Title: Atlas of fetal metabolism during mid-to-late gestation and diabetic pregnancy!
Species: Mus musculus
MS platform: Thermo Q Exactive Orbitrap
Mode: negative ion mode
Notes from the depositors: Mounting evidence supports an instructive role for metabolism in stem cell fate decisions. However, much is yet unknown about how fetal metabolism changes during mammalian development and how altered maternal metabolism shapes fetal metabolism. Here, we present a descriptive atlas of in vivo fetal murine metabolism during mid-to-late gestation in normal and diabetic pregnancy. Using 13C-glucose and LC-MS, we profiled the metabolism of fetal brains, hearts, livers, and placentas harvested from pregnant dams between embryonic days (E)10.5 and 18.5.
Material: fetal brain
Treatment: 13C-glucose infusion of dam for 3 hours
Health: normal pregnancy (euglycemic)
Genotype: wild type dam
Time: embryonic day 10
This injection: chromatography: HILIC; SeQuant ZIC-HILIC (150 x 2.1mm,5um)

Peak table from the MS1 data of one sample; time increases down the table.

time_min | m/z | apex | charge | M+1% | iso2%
3.29 | 142.997 | 4.8e4 | - | - | -
3.29 | 198.952 | 3.8e4 | - | - | -
3.29 | 218.088 | 3.4e4 | - | - | -
3.29 | 111.022 | 3.1e4 | - | - | -
3.29 | 112.015 | 2.9e4 | - | - | -
3.29 | 177.075 | 2.6e4 | - | - | -
3.29 | 136.989 | 2.6e4 | - | - | -
3.29 | 321.079 | 2.6e4 | - | - | -
3.29 | 497.196 | 2.5e4 | - | - | -
3.29 | 481.175 | 2.3e4 | - | - | -
3.29 | 218.084 | 1.9e4 | - | - | -
3.29 | 399.056 | 1.8e4 | - | - | -
3.29 | 222.076 | 1.8e4 | - | - | -
3.29 | 476.186 | 1.3e4 | - | - | -
3.35 | 429.189 | 1.6e5 | 1 | 19 | -
3.35 | 392.066 | 8.7e4 | - | - | -
3.35 | 459.193 | 7.3e4 | - | - | -
3.35 | 254.079 | 6.0e4 | - | - | -
3.35 | 445.197 | 5.2e4 | - | - | -
3.35 | 322.106 | 3.3e4 | - | - | -
3.35 | 212.000 | 3.2e4 | - | - | -
3.35 | 215.102 | 2.2e4 | - | - | -
3.35 | 136.006 | 2.2e4 | - | - | -
3.35 | 256.076 | 1.9e4 | - | - | -
3.35 | 114.028 | 1.6e4 | - | - | -
3.35 | 134.034 | 1.4e4 | - | - | -
3.40 | 88.010 | 2.2e5 | - | - | -
3.40 | 281.097 | 2.1e5 | - | - | -
3.40 | 322.075 | 1.0e5 | - | - | -
3.40 | 132.011 | 9.7e4 | - | - | -
3.40 | 146.080 | 7.3e4 | - | - | -
3.40 | 218.015 | 6.1e4 | - | - | -
3.40 | 400.052 | 6.0e4 | - | - | -
3.40 | 215.066 | 3.8e4 | - | - | -
3.40 | 219.099 | 3.7e4 | - | - | -
3.40 | 485.197 | 3.2e4 | - | - | -
3.40 | 182.044 | 2.3e4 | - | - | -
3.40 | 111.049 | 2.1e4 | - | - | -
3.40 | 244.098 | 2.0e4 | - | - | -
3.40 | 382.180 | 2.0e4 | - | - | -
3.40 | 444.201 | 1.9e4 | - | - | -
3.40 | 182.979 | 1.7e4 | - | - | -
3.40 | 120.993 | 1.6e4 | - | - | -
3.40 | 380.173 | 1.5e4 | - | - | -
3.40 | 219.043 | 1.5e4 | - | - | -
3.40 | 185.055 | 1.4e4 | - | - | -
3.40 | 157.060 | 1.2e4 | - | - | -
3.45 | 73.028 | 2.4e5 | - | - | -
3.45 | 218.091 | 9.3e4 | - | - | -
3.45 | 266.088 | 5.7e4 | - | - | -
3.45 | 180.040 | 5.5e4 | - | - | -
3.45 | 456.233 | 5.2e4 | - | - | -
3.45 | 218.111 | 4.4e4 | - | - | -
3.45 | 236.022 | 4.1e4 | - | - | -
3.45 | 86.023 | 2.4e4 | - | - | -
3.45 | 259.013 | 2.1e4 | - | - | -
3.45 | 363.139 | 2.1e4 | - | - | -
3.45 | 153.018 | 1.8e4 | - | - | -
3.45 | 463.192 | 1.5e4 | - | - | -
3.45 | 371.064 | 1.5e4 | - | - | -
3.45 | 207.086 | 1.3e4 | - | - | -
3.50 | 124.999 | 1.4e5 | - | - | -
3.50 | 88.039 | 1.2e5 | - | - | -
3.50 | 144.028 | 7.8e4 | - | - | -
3.50 | 344.109 | 4.1e4 | - | - | -
3.50 | 409.180 | 4.0e4 | - | - | -
3.50 | 218.116 | 3.4e4 | - | - | -
3.50 | 440.138 | 3.2e4 | - | - | -
3.50 | 182.973 | 2.6e4 | - | - | -
3.50 | 184.951 | 2.4e4 | - | - | -
3.50 | 71.048 | 2.0e4 | - | - | -
3.50 | 106.942 | 1.9e4 | - | - | -
3.50 | 87.016 | 1.9e4 | - | - | -
3.50 | 184.892 | 1.7e4 | - | - | -
3.50 | 88.002 | 1.7e4 | - | - | -
3.56 | 218.140 | 7.0e4 | - | - | -
3.56 | 218.070 | 5.8e4 | - | - | -
3.56 | 430.094 | 5.4e4 | - | - | -
3.56 | 221.028 | 4.7e4 | - | - | -
3.56 | 120.995 | 4.5e4 | - | - | -
3.56 | 256.092 | 4.1e4 | - | - | -
3.56 | 243.079 | 3.7e4 | - | - | -
3.56 | 178.992 | 1.4e4 | - | - | -
3.56 | 452.076 | 1.4e4 | - | - | -
3.61 | 408.112 | 2.2e5 | 1 | 17 | -
3.61 | 400.090 | 9.6e4 | 1 | 16 | -
3.61 | 210.984 | 7.9e4 | - | - | -
3.61 | 182.954 | 7.4e4 | - | - | -
3.61 | 110.974 | 4.3e4 | - | - | -
3.61 | 133.059 | 4.2e4 | - | - | -
3.61 | 416.098 | 3.6e4 | - | - | -
3.61 | 328.105 | 3.3e4 | - | - | -
3.61 | 236.055 | 2.7e4 | - | - | -
3.61 | 250.143 | 2.2e4 | - | - | -
3.61 | 250.977 | 2.0e4 | - | - | -
3.61 | 329.011 | 1.9e4 | - | - | -
3.66 | 164.001 | 8.4e4 | - | - | -
3.66 | 103.027 | 8.3e4 | - | - | -
3.66 | 182.935 | 6.8e4 | - | - | -
3.66 | 187.998 | 6.6e4 | - | - | -
